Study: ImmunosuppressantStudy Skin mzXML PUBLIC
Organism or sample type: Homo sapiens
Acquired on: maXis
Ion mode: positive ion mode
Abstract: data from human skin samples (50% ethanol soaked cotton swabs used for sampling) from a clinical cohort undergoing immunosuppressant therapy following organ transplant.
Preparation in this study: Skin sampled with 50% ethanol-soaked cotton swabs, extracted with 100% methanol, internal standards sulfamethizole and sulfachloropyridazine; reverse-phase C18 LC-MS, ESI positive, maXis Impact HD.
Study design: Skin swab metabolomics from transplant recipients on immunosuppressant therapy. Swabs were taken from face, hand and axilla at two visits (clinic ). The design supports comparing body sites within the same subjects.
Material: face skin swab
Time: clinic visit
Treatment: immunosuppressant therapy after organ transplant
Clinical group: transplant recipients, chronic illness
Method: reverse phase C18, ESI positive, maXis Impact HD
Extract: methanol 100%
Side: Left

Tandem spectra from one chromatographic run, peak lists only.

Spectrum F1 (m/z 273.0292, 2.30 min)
strong (>30%): 108.0441 92.0496
medium (5-30%): 109.0514 156.0104 93.0541 203.0565 91.0526 157.0388 173.1063 110.0648 117.0329 195.1060 70.0881 189.0947

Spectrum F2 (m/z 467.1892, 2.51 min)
strong (>30%): 467.1880
medium (5-30%): 267.1585 449.1690 284.1623 281.1349 266.1490 181.0506 110.0717 322.1851 215.0664 267.1270 217.0217 165.0188 195.1006

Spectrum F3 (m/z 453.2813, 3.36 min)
strong (>30%): 453.2818 451.2675 451.2291
medium (5-30%): 407.2177 436.2563 109.0738 175.1201 181.0444 435.2415 160.0578 126.0683 339.0427 97.0682 233.0797

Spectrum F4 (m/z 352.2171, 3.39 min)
strong (>30%): 352.2177 333.2063 235.0914 293.1723 278.2878 197.0161 251.1178 293.1432 153.1230 230.1581 149.0989 236.1299 183.1234 237.1087

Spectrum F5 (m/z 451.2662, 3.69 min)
strong (>30%): 451.2635
medium (5-30%): 449.2485 191.1073 251.1271 295.1631 187.0300 435.2733 449.2100 149.0985 209.0634 335.1472 167.0682 151.0759 235.0944

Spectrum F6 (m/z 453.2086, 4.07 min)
strong (>30%): 451.2643 453.2090 209.0778
medium (5-30%): 335.1829 135.0807 433.2451 236.1360 125.0958 393.2054 167.0664 377.2022 117.0350 207.1328 227.1268

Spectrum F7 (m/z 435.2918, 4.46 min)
strong (>30%): 245.1360 433.2526 97.0975 197.0775 255.2262 135.1172 433.2207 189.1060 153.0909 237.2233 121.1041 170.1043 227.1282 229.1741

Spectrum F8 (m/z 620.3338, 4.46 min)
strong (>30%): 540.0091 620.3295 477.9875 558.0170 457.2804 478.9896 331.9583 413.9756 457.9850
medium (5-30%): 541.0088 274.9476 373.9647 458.2728 494.0145

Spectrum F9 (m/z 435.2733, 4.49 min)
strong (>30%): 435.2726
medium (5-30%): 433.2537 125.0975 389.1921 145.0975 227.1280 167.1076 187.1090 137.0213 203.1284 246.1145
weak (<5%): 195.0754 233.1466 121.0590

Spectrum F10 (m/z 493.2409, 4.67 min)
strong (>30%): 493.2409 249.1116 305.1378
medium (5-30%): 267.1214 211.0950 125.0964 250.1106 251.1163 119.0868 149.0957 491.2939 491.2494 137.0954 163.1121

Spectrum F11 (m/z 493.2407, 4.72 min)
strong (>30%): 493.2399
medium (5-30%): 249.1118 305.1322 491.2591 95.0849 227.1294
weak (<5%): 293.1684 207.0983 83.0465 135.0484 191.1381 397.0611 155.1478 195.1047

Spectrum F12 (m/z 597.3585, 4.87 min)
strong (>30%): 597.3593
medium (5-30%): 595.2963 409.2177 407.2353 595.3458 353.2324 127.0390 207.1385 227.1267 227.1526 167.1064 207.1056 173.0983 210.0684

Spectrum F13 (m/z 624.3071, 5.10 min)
strong (>30%): 622.0301
medium (5-30%): 540.0078 624.3060 209.0800 477.9917 437.2100 415.9750 227.1273 413.9788 435.2004 211.0950 621.3589 455.9858 436.1957

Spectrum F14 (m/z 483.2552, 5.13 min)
strong (>30%): 483.2560
medium (5-30%): 239.1246 211.0937 295.1506 149.0997 481.3053 245.1383 240.1247 439.2291 125.0970 151.1085 229.0414 271.1581 229.1249

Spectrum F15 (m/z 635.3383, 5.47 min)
strong (>30%): 635.3412 249.1100 447.2340
medium (5-30%): 409.2179 475.2318 227.1213 125.0939 633.3592 265.1376 250.1094 599.3839 291.1591 633.4153 107.0870

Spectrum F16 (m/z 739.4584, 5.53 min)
strong (>30%): 739.4548
medium (5-30%): 579.3589 737.4058 184.0710 409.2213 189.1125 423.2086 167.1086 227.1245 209.1134 551.3516 179.0284 247.1930 301.1492

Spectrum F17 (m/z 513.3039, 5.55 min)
strong (>30%): 467.2583
medium (5-30%): 468.2647 511.3368 135.1196 161.0963 469.2710 189.1242 263.2380 307.1750 93.0701 217.1619 227.1281 513.2967 95.0847

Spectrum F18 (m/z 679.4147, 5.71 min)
strong (>30%): 679.4168
medium (5-30%): 677.3470 677.4063 491.3081 151.1125 211.1116 227.1262 184.0691 229.1547 382.2282 107.0850 295.1521 483.2991 101.0579

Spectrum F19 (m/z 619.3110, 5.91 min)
strong (>30%): 619.3110 540.0047
medium (5-30%): 558.0167 227.1293 477.9926 415.2669 189.1131 125.0963 413.9797 228.1379 539.3153 617.3636 251.1308 294.2130

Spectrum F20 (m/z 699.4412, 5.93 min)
strong (>30%): 699.4432
medium (5-30%): 697.4142 605.4189 245.1367
weak (<5%): 317.2140 606.4308 697.3434 165.0920 189.1137 155.1429 149.0950 173.1288 125.0968 196.1003

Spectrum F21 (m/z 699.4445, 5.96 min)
strong (>30%): 699.4415
medium (5-30%): 605.4245 697.4312 125.0961 227.1289 697.3322 606.4286 211.0910 213.1111 181.1212 451.2073 511.3320 151.1117 512.2911

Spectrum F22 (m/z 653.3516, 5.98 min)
strong (>30%): 653.3492
medium (5-30%): 465.2453 437.2175 239.1226 211.0990 227.1294 651.3853 125.0982 189.1214 399.2308 384.2615 609.3298 297.1540 481.2076

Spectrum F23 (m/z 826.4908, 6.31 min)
strong (>30%): 245.1380 313.2744 227.1280 483.3663
medium (5-30%): 314.2771 228.1280 189.1145 246.1391 197.1026 184.0693 823.4824 484.3675 153.0958 823.4424

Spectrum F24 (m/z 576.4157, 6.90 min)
strong (>30%): 576.4137
medium (5-30%): 365.2701 574.3063 211.1442 149.0983 573.3022 245.1354 169.0980 281.1364 227.1245 241.1593 517.3962 553.3644 105.0704

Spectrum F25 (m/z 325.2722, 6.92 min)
strong (>30%): 186.2220
medium (5-30%): 187.2251 184.2061

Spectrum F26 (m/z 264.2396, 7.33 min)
strong (>30%): 121.0281
medium (5-30%): 122.0319 139.0406
weak (<5%): 95.0868 80.0220

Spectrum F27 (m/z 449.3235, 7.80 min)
strong (>30%): 449.3214
medium (5-30%): 447.2791 111.1160 327.0760 187.1508 162.1354 299.2932 141.0021 145.0987 369.1228 300.2759 239.1289 109.1057 119.0883

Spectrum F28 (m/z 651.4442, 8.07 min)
strong (>30%): 651.4423
medium (5-30%): 649.4357 395.2014 211.0946 477.3558 425.3383 463.3384 183.1017 149.0958 337.1654 197.0744 321.1640 441.3537 227.1265

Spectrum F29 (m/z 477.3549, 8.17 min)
strong (>30%): 477.3528
medium (5-30%): 149.1349 256.2961 144.1146 193.0889 147.1184 121.1052 245.1718 109.1037 379.1685 95.0752 251.1227 149.0960 178.0601

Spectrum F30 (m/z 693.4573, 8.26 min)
strong (>30%): 693.4513 691.4706
medium (5-30%): 505.3511 211.0970 227.1307 506.3556 221.1185 690.4932 95.0849 691.3969 503.3734 421.2307 617.4341 149.0255
